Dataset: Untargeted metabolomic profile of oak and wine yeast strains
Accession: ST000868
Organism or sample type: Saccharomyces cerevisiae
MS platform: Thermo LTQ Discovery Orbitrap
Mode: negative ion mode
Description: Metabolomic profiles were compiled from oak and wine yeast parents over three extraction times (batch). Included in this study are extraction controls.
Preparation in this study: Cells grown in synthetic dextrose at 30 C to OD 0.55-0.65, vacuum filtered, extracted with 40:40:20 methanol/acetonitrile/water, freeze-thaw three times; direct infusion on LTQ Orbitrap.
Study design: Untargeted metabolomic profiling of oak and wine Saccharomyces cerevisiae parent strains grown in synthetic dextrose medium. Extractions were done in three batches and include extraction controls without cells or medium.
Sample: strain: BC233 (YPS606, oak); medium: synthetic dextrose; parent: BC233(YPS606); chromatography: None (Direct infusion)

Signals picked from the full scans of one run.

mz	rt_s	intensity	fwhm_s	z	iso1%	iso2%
164.145	35	1.1e5	2	-	-	-
72.927	35	7.6e4	6	-	-	-
326.549	35	6.5e4	5	-	-	-
72.924	35	4.5e4	7	-	-	-
220.982	35	3.7e4	7	-	-	-
656.754	36	3.0e5	3	-	-	-
656.398	36	2.3e5	3	-	-	-
164.173	36	9.4e4	2	-	-	-
72.971	36	5.6e4	3	-	-	-
72.953	36	4.3e4	3	-	-	-
657.040	37	1.8e5	3	-	-	-
657.352	37	1.4e5	2	-	-	-
164.191	37	6.1e4	3	-	-	-
164.265	37	5.7e4	2	-	-	-
72.988	37	4.6e4	3	-	-	-
164.215	37	4.4e4	3	-	-	-
241.218	37	3.8e4	11	-	-	-
656.704	37	3.5e5	5	-	-	-
656.506	37	3.3e5	5	2	99	-
164.219	37	8.6e4	2	-	-	-
164.223	37	8.1e4	2	-	-	-
439.275	37	4.0e4	11	-	-	-
73.000	37	3.6e4	3	-	-	-
164.076	38	9.0e4	4	-	-	-
72.935	38	5.6e4	8	-	-	-
352.226	38	3.5e4	3	-	-	-
656.692	38	5.4e5	4	-	-	-
656.789	38	2.9e5	3	-	-	-
164.185	38	9.6e4	3	-	-	-
164.141	38	8.6e4	3	-	-	-
72.984	38	5.3e4	3	-	-	-
72.961	38	5.1e4	11	-	-	-
656.733	39	4.0e5	2	-	-	-
164.169	39	1.1e5	4	-	-	-
72.964	39	8.1e4	8	-	-	-
656.157	39	2.8e5	3	-	-	-
326.565	39	2.2e5	7	-	-	-
164.069	39	7.9e4	6	-	-	-
72.918	39	5.7e4	8	-	-	-
196.966	39	5.2e4	11	-	-	-
72.905	39	3.9e4	11	-	-	-
656.171	40	5.5e5	2	-	-	-
656.272	40	2.8e5	3	-	-	-
164.050	40	1.1e5	1	-	-	-
164.041	40	9.1e4	3	-	-	-
72.908	40	6.4e4	3	-	-	-
313.218	40	2.9e4	5	-	-	-
656.200	40	2.9e5	3	-	-	-
655.926	40	2.5e5	2	3	158	-
656.071	40	2.4e5	4	-	-	-
655.853	40	2.2e5	2	-	-	-
156.956	40	3.6e4	4	-	-	-
656.973	41	1.6e5	2	-	-	-
699.389	41	4.0e4	2	-	-	-
656.605	41	4.6e5	3	-	-	-
164.165	41	9.7e4	4	-	-	-
72.976	41	5.0e4	2	-	-	-
656.907	42	2.3e5	3	-	-	-
656.935	42	2.1e5	2	-	-	-
657.069	42	1.6e5	1	-	-	-
657.170	42	1.2e5	3	-	-	-
164.236	42	6.4e4	6	-	-	-
272.923	42	2.9e4	3	-	-	-
94.981	42	2.3e6	15	-	-	-
656.379	42	5.3e5	2	-	-	-
656.142	42	2.0e5	1	-	-	-
656.464	43	3.1e5	5	-	-	-
164.226	43	6.1e4	3	-	-	-
656.760	44	4.1e5	2	-	-	-
